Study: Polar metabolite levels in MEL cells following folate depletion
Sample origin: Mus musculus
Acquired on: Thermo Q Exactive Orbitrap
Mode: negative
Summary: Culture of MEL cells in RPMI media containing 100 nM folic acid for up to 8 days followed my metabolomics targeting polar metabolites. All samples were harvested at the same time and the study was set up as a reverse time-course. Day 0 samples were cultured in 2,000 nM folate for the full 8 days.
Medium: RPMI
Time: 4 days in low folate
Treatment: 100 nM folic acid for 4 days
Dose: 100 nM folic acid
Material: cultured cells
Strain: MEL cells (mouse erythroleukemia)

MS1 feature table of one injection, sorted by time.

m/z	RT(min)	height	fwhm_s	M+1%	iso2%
200.021	10.66	1.1e5	32	-	-
421.040	10.66	8.9e4	12	-	-
293.998	10.66	6.4e4	25	-	-
184.048	10.66	6.1e4	14	-	-
420.073	10.66	5.9e4	18	-	-
190.933	10.66	5.3e4	9	-	-
366.069	10.66	4.5e4	21	-	-
356.977	10.66	4.1e4	9	-	-
228.028	10.66	4.0e4	16	-	-
166.015	10.66	3.8e4	16	-	-
157.051	10.66	3.7e4	9	-	-
339.058	10.66	3.7e4	12	-	-
408.048	10.70	4.3e5	21	-	-
390.038	10.70	4.2e5	41	-	-
219.063	10.70	1.6e5	16	-	-
426.058	10.70	1.2e5	21	-	-
312.061	10.70	1.0e5	12	-	-
139.027	10.70	6.1e4	12	-	-
118.999	10.70	4.9e4	30	-	-
103.004	10.74	3.6e5	16	-	-
406.033	10.74	1.8e5	12	-	-
451.051	10.74	9.5e4	16	-	-
310.979	10.74	7.9e4	12	-	-
322.046	10.74	7.0e4	12	-	-
336.329	10.74	6.8e4	12	-	-
294.985	10.74	6.8e4	9	-	-
158.944	10.74	5.8e4	14	-	-
228.063	10.74	5.4e4	9	-	-
127.040	10.74	5.3e4	16	-	-
611.149	10.74	5.1e4	12	-	-
469.062	10.74	4.9e4	9	-	-
167.998	10.74	4.6e4	9	-	-
307.008	10.78	3.9e5	12	-	-
480.984	10.78	3.1e5	14	-	-
250.973	10.78	2.3e5	16	-	-
424.043	10.78	1.7e5	12	-	-
136.962	10.78	1.6e5	14	-	-
330.954	10.78	1.3e5	14	-	-
180.952	10.78	1.1e5	16	-	-
246.074	10.78	9.1e4	12	-	-
